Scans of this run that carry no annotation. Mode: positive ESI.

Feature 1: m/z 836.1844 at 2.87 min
mass_to_charge: [112.0485, 113.0546, 152.0598, 161.0610, 305.0577, 306.0543, 309.1571, 466.6606, 469.8566, 572.9807]
RelativeIntensity: [999, 112, 232, 141, 237, 145, 112, 112, 115, 149]

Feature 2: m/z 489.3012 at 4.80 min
mass_to_charge: [80.9497, 163.0715, 190.0874, 221.0871, 345.1891, 410.2567, 414.2706, 470.3026, 471.2756, 489.2985]
RelativeIntensity: [479, 479, 569, 560, 487, 504, 504, 585, 642, 999]

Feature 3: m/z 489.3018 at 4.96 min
mass_to_charge: [142.9467, 250.9609, 256.0915, 288.9611, 411.0425, 413.2607, 414.2755, 439.4541, 470.3013, 489.3018]
RelativeIntensity: [374, 404, 374, 374, 343, 772, 594, 331, 435, 999]

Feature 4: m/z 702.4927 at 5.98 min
mass_to_charge: [65.9691, 137.8847, 288.2900, 289.2894, 289.3502, 303.2279, 419.2559, 438.1958, 476.7198, 575.4341]
RelativeIntensity: [108, 124, 999, 335, 126, 121, 124, 199, 99, 116]

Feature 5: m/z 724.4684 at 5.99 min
mass_to_charge: [273.1448, 287.2333, 309.1293, 337.1994, 342.2518, 409.9709, 437.1907, 438.1944, 493.7305, 672.2775]
RelativeIntensity: [128, 139, 115, 120, 122, 120, 999, 296, 117, 134]

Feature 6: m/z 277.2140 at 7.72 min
mass_to_charge: [91.0543, 111.0432, 119.0829, 121.0288, 143.0822, 148.9865, 149.0235, 150.0247, 201.0412, 207.0588]
RelativeIntensity: [107, 191, 92, 218, 122, 96, 999, 115, 100, 109]

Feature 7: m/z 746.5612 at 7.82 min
mass_to_charge: [89.0611, 97.0995, 127.0381, 133.0849, 177.1153, 184.0743, 350.2657, 351.2712, 605.5507, 606.5475]
RelativeIntensity: [160, 171, 196, 999, 288, 434, 252, 162, 382, 225]

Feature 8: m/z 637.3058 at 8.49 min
mass_to_charge: [337.0247, 338.0307, 343.8570, 393.0861, 469.1187, 525.1802, 526.1763, 581.2420, 582.2428, 637.3032]
RelativeIntensity: [256, 174, 149, 607, 214, 630, 161, 999, 299, 361]

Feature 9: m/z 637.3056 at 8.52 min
mass_to_charge: [119.0871, 316.2965, 337.0233, 353.2657, 355.2689, 393.0888, 525.1841, 581.2441, 582.2419, 637.3038]
RelativeIntensity: [175, 135, 205, 196, 158, 175, 382, 999, 301, 340]

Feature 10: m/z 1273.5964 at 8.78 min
mass_to_charge: [109.0618, 184.0743, 335.2050, 337.0235, 541.3443, 606.5560, 637.3026, 638.3068, 639.3046, 741.5626]
RelativeIntensity: [96, 171, 89, 87, 97, 91, 999, 601, 112, 106]

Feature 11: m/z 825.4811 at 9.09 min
mass_to_charge: [184.0721, 283.9981, 303.9888, 305.9808, 306.9878, 307.9789, 503.5001, 687.6284, 769.4733, 825.4797]
RelativeIntensity: [999, 173, 197, 602, 186, 148, 161, 154, 175, 312]

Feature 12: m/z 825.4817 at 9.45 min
mass_to_charge: [184.0731, 228.9204, 262.2714, 283.9988, 284.9981, 305.9817, 306.9858, 769.4756, 823.6477, 825.4814]
RelativeIntensity: [999, 98, 108, 122, 121, 771, 144, 171, 104, 234]

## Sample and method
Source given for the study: Pseudomonas aeruginosa group
Acquired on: maXis
Run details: material: sputum culture in artificial CF medium; setting: pH 6
Data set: WinCF pH Experiments
